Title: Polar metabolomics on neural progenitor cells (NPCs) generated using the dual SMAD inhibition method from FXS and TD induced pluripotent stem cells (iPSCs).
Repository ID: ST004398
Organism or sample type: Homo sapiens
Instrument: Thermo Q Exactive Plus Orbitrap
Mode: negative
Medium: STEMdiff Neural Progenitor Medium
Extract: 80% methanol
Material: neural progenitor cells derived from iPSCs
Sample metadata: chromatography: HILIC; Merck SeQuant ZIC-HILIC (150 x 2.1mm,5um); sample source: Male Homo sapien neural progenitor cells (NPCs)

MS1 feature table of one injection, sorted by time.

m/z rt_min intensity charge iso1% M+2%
112.998 1.83 2.1e5 - - -
196.072 1.83 1.9e5 - - -
165.066 1.83 1.8e5 - - -
142.061 1.83 1.8e5 - - -
217.092 1.83 1.7e5 - - -
254.068 1.83 1.7e5 - - -
130.050 1.83 1.5e5 - - -
147.038 1.83 1.5e5 - - -
887.565 1.85 8.3e5 1 45 -
786.531 1.85 7.8e5 1 57 -
883.536 1.85 6.1e5 1 62 -
810.531 1.85 4.0e5 - - -
812.546 1.85 3.0e5 - - -
861.550 1.85 2.8e5 - - -
838.561 1.85 2.7e5 - - -
205.109 1.85 2.1e5 - - -
485.283 1.86 3.2e5 1 32 -
404.761 1.86 1.4e5 2 43 -
788.546 1.88 6.7e5 1 42 -
760.514 1.88 4.3e5 - - -
393.769 1.88 2.4e5 2 43 -
379.753 1.88 1.9e5 2 32 -
748.529 1.90 5.6e5 1 51 -
429.374 1.90 4.2e5 1 31 -
91.021 1.90 2.2e5 - - -
223.028 1.90 1.6e5 - - -
764.526 1.92 9.4e5 1 50 -
766.539 1.92 6.7e5 1 45 29
722.514 1.92 4.5e5 - - -
392.761 1.92 4.3e5 2 35 -
740.525 1.92 3.9e5 1 52 -
212.075 1.92 2.3e5 - - -
313.079 1.92 2.0e5 - - -
252.073 1.92 1.3e5 - - -
536.505 1.93 1.3e5 1 41 -
596.335 1.93 1.3e5 1 35 -
742.541 1.95 1.1e6 1 49 -
714.509 1.95 5.7e5 1 37 -
750.546 1.95 4.5e5 1 41 -
447.135 1.95 3.3e5 1 25 -
